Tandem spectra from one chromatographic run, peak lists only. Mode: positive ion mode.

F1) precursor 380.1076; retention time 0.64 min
155.0289 / 8
170.0336 / 4
191.0389 / 12
200.0450 / 30
203.0533 / 100
204.0563 / 4

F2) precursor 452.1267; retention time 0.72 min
145.0508 / 4
200.0418 / 5
203.0535 / 12
216.9789 / 4
252.9521 / 5
270.9687 / 9
272.9606 / 5
273.0944 / 100
274.1003 / 11
275.1015 / 5

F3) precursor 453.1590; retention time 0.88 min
145.0507 / 5
203.0515 / 86
204.0508 / 5
270.9687 / 6
272.9653 / 5
273.0945 / 100
274.1001 / 12

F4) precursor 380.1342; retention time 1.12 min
120.0464 / 5
191.0404 / 5
200.0454 / 13
203.0527 / 100
204.0554 / 6
205.0501 / 13
236.0929 / 29
254.1012 / 44
255.1059 / 7
282.0959 / 7

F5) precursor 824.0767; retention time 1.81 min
203.0530 / 100
204.0556 / 8
622.0257 / 4
644.0090 / 60
645.0170 / 12

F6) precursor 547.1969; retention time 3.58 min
385.1513 / 4
487.1795 / 2
488.1895 / 3
529.1937 / 4
531.2027 / 2
547.2003 / 100

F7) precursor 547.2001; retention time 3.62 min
282.0856 / 4
385.1455 / 5
387.0655 / 4
387.1666 / 5
529.1866 / 13
531.2077 / 4
547.2001 / 100

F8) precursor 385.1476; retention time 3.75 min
223.0928 / 4
367.1409 / 12
385.1481 / 100

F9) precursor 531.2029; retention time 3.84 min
283.0976 / 3
369.1473 / 4
513.1929 / 14
515.2092 / 4
531.2061 / 100

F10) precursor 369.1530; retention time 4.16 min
351.1424 / 18
369.1525 / 100

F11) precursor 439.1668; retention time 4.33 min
221.0496 / 7
239.0594 / 29
240.0629 / 5
257.0698 / 71
258.0741 / 8
275.0807 / 100
276.0829 / 13
439.1671 / 4

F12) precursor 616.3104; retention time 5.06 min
145.0561 / 21
331.9585 / 27
351.9645 / 37
393.9718 / 36
415.9743 / 28
455.9864 / 32
475.9952 / 52
477.9895 / 76
540.0038 / 100
558.0162 / 42

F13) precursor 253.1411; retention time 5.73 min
103.0549 / 14
131.0488 / 18
153.0191 / 100

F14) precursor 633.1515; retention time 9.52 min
223.0659 / 11
224.0658 / 7
285.0140 / 7
299.0631 / 12
355.0710 / 8
356.0713 / 9
357.0694 / 23
358.0685 / 8
361.0258 / 7
633.1519 / 100

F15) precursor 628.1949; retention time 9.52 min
223.0642 / 68
225.0431 / 29
285.0097 / 41
299.0627 / 59
300.0634 / 18
355.0711 / 100
356.0707 / 52
357.0706 / 25
359.0287 / 25
371.1007 / 19

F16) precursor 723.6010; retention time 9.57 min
148.9974 / 11
575.5023 / 3
595.4733 / 2
597.4854 / 5
598.4930 / 2
599.5032 / 7
600.5071 / 3
601.5186 / 3
721.4785 / 2
723.6013 / 100

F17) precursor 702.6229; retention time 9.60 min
183.0425 / 10
313.2732 / 10
384.3259 / 36
385.3317 / 11
401.3531 / 13
573.4894 / 16
574.4910 / 10
575.5031 / 100
576.5067 / 32
665.5986 / 8

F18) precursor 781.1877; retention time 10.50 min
184.0736 / 100
185.0766 / 9
223.0634 / 4
299.0625 / 5
301.0587 / 4
355.0733 / 11
357.0706 / 5
359.0313 / 4
599.4963 / 6
781.1852 / 45

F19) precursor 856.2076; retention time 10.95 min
223.0616 / 10
224.0638 / 9
225.0494 / 8
283.0188 / 20
287.0089 / 11
355.0732 / 22
356.0718 / 17
357.0683 / 21
358.0685 / 11
856.2064 / 100

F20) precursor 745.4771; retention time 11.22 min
148.9987 / 39
301.2126 / 9
325.2104 / 8
467.2517 / 16
489.2305 / 12
599.5032 / 8
601.5187 / 12
621.4844 / 12
623.4990 / 13
745.4751 / 100

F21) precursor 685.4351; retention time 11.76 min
685.4353 / 100

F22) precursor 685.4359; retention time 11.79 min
685.4360 / 100

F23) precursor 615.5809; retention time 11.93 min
615.5798 / 100

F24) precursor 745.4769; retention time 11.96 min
148.9962 / 4
170.9796 / 5
301.2127 / 7
325.2138 / 4
443.2544 / 6
465.2350 / 5
467.2552 / 9
489.2344 / 9
601.5196 / 4
745.4743 / 100

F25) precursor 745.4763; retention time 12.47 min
148.9962 / 7
170.9801 / 6
301.2112 / 11
325.2126 / 7
443.2565 / 5
465.2355 / 5
467.2550 / 10
489.2359 / 9
623.5083 / 3
745.4751 / 100

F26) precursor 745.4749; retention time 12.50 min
148.9979 / 6
170.9796 / 8
301.2116 / 8
325.2098 / 4
443.2533 / 5
465.2301 / 6
467.2526 / 10
489.2327 / 8
743.4666 / 3
745.4749 / 100

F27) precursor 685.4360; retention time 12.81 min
685.4360 / 100
685.6096 / 5

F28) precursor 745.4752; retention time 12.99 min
148.9973 / 7
170.9808 / 6
301.2138 / 7
325.2109 / 7
326.2154 / 4
443.2550 / 4
465.2356 / 5
467.2533 / 7
489.2372 / 11
745.4741 / 100

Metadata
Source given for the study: food metagenome
Acquired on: maXis
Method: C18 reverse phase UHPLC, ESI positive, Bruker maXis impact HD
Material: Honey
Setting: solid material, frozen
Extract: ethanol-water (19:1)
Data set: GFOP - Food - Beverage - Data set 1
Tags: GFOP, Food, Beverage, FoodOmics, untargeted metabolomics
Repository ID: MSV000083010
